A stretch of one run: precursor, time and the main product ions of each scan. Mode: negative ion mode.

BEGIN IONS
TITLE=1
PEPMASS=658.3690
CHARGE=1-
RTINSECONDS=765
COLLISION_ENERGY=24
50.937 6
54.046 6
59.958 6
61.987 100
110.904 7
135.133 7
144.088 8
175.209 7
199.110 9
231.069 8
424.482 7
425.491 8
END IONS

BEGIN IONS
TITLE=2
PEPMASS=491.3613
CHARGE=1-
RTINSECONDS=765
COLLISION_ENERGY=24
77.087 65
92.073 100
92.078 89
123.022 57
241.828 73
241.952 56
END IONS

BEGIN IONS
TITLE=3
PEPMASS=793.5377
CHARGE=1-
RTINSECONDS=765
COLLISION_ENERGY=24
59.012 2
59.970 1
61.987 100
78.958 1
92.074 4
126.922 1
152.096 1
159.118 1
221.901 1
227.201 3
228.206 2
244.241 1
253.218 20
254.221 12
255.233 8
256.237 5
281.249 11
282.252 7
329.250 6
330.253 7
642.479 2
717.528 5
718.532 2
742.548 2
END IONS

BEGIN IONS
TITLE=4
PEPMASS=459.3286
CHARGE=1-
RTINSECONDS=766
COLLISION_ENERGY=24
51.037 5
61.987 5
66.939 3
74.898 3
92.074 8
265.235 4
333.136 4
334.092 4
359.759 4
359.824 4
377.406 5
394.770 4
459.328 100
END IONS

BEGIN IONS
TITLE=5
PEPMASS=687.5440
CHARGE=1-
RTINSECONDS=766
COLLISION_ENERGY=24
61.987 12
78.958 21
92.072 30
92.077 28
122.830 13
143.124 17
168.042 60
227.203 16
253.217 98
255.234 48
281.249 43
475.090 15
670.136 14
676.043 19
687.548 100
END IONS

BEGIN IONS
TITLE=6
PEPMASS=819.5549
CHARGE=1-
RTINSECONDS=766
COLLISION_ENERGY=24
61.987 100
63.033 2
89.023 4
92.075 7
112.985 15
116.927 11
116.972 4
195.893 3
253.218 16
254.221 10
255.230 4
267.138 3
277.216 3
279.235 4
281.249 20
282.252 8
301.218 4
303.234 3
409.817 3
474.693 3
627.520 16
628.526 6
743.540 7
744.552 5
759.616 7
760.613 3
END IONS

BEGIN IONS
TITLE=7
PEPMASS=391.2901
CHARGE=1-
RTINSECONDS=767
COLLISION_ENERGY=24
51.383 1
54.834 1
59.013 100
60.016 2
61.474 1
61.987 1
85.631 1
126.614 1
128.632 1
132.626 1
136.779 1
END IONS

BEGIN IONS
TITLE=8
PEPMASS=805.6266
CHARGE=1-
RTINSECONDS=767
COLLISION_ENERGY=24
61.987 37
92.076 10
102.956 16
177.783 7
253.218 100
254.222 67
255.229 20
267.235 9
279.234 19
280.236 9
281.250 69
282.253 52
283.257 9
301.218 27
627.524 55
628.530 17
656.833 8
710.088 7
743.539 24
744.547 32
759.619 11
760.615 9
END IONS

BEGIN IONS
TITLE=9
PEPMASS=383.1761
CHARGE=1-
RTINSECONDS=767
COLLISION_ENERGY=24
56.913 7
59.013 100
61.987 9
92.002 8
94.981 8
99.934 7
297.155 14
301.196 9
323.120 8
323.152 35
324.158 9
351.374 8
END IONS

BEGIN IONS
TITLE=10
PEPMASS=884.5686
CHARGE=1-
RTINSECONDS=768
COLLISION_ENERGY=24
61.987 22
75.874 5
87.960 6
92.076 11
112.985 16
127.000 100
284.270 6
END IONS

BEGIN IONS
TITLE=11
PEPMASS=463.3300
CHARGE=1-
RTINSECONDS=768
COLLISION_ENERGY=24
59.013 100
61.987 29
111.913 7
242.846 8
264.076 8
269.268 7
451.838 7
458.693 8
END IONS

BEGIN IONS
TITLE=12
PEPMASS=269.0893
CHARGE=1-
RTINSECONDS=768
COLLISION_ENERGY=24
58.077 7
59.013 100
59.044 7
104.001 8
109.029 8
209.068 9
267.234 18
END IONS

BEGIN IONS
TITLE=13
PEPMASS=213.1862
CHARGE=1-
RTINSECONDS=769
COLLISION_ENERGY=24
59.012 11
61.919 6
61.987 18
78.964 7
92.073 17
110.957 6
168.989 17
180.033 16
197.993 10
213.186 100
END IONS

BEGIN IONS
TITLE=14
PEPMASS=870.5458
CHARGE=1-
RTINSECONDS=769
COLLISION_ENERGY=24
61.987 65
83.024 9
112.985 100
148.041 7
155.045 7
END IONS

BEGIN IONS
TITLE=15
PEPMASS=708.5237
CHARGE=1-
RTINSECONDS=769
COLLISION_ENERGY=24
61.987 100
117.927 10
185.080 9
199.172 19
227.021 9
227.202 73
228.204 9
259.242 9
303.235 70
304.242 11
369.244 10
648.503 17
END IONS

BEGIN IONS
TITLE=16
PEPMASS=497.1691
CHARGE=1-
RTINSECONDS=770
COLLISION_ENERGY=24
61.987 17
92.073 26
127.087 15
190.018 19
348.264 18
497.168 100
END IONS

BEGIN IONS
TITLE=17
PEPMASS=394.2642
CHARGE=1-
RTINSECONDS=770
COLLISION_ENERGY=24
59.013 100
60.016 9
61.987 47
66.889 7
92.075 24
103.107 9
174.017 9
307.828 10
311.170 43
320.715 9
325.185 56
END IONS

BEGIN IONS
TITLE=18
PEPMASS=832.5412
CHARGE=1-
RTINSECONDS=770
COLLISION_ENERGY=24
59.013 12
61.987 64
92.071 9
92.076 14
127.000 100
129.975 27
131.151 6
201.110 6
254.900 7
279.235 9
281.249 22
301.218 19
327.233 17
328.238 14
343.159 9
506.320 8
END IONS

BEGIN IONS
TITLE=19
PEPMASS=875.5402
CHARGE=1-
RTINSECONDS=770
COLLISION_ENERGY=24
61.987 100
92.076 21
97.037 12
104.051 12
116.928 47
116.971 14
140.925 14
141.016 27
142.974 30
143.991 70
END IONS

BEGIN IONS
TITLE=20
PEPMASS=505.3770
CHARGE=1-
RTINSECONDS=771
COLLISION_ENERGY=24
59.013 100
95.881 1
258.900 1
289.977 2
445.354 6
446.358 3
459.327 4
460.335 3
END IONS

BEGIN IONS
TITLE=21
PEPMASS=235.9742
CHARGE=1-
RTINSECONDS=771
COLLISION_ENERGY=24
59.013 100
62.892 3
162.893 8
191.984 5
203.900 3
204.940 6
END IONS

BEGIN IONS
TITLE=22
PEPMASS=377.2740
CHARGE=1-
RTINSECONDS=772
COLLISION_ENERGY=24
92.074 100
199.212 59
359.811 53
END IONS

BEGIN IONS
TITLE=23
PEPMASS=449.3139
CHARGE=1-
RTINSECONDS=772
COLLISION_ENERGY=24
61.987 49
77.956 29
87.963 30
92.075 100
208.814 38
311.127 35
END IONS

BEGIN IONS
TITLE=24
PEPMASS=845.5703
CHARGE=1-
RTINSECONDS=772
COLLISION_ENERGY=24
59.012 9
61.987 85
83.024 9
89.023 4
92.074 8
112.985 100
141.016 18
142.975 3
143.991 5
177.160 3
214.217 3
279.233 19
280.238 17
281.248 12
282.253 8
283.265 4
301.218 9
471.339 3
687.547 7
764.523 5
END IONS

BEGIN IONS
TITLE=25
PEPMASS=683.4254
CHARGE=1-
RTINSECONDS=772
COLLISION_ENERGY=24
76.931 8
92.071 12
92.076 19
148.982 12
279.234 25
302.870 11
316.254 11
505.321 100
506.322 29
595.135 14
637.420 14
END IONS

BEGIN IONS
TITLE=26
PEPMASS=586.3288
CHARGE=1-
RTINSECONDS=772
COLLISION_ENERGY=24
61.987 100
65.091 7
73.907 9
92.074 16
272.284 8
390.224 9
END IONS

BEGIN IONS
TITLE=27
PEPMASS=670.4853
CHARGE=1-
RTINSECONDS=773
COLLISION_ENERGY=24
69.930 26
92.073 33
251.202 100
279.233 66
297.286 27
358.882 31
END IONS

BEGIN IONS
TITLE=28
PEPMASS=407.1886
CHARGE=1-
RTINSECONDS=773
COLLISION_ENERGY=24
66.971 27
72.028 30
92.076 62
225.190 30
312.155 35
325.186 76
339.201 100
343.675 40
END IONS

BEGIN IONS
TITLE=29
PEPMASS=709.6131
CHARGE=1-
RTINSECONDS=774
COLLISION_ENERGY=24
61.987 100
65.969 4
91.861 4
139.993 4
155.067 5
227.202 24
303.234 10
304.239 4
422.275 5
END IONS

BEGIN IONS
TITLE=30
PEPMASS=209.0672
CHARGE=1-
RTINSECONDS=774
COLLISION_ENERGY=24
59.012 12
63.930 7
75.926 9
76.969 38
79.914 9
90.922 11
92.076 18
119.962 19
135.819 9
150.006 9
164.895 12
167.790 10
191.057 23
207.013 18
209.067 100
END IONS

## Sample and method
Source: Homo sapiens
Instrument: Thermo Q Exactive Orbitrap
Preparation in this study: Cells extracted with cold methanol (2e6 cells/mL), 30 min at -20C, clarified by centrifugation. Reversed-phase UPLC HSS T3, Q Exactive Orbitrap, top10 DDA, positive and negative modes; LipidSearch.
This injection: material: cultured cells; genotype: IFITM3 overexpression; strain: THP1; group: THP1 Oe-IFITM3; chromatography: Reversed phase; ACQUITY UPLC HSS T3 (150 x 2.1mm,1.8um)
Dataset: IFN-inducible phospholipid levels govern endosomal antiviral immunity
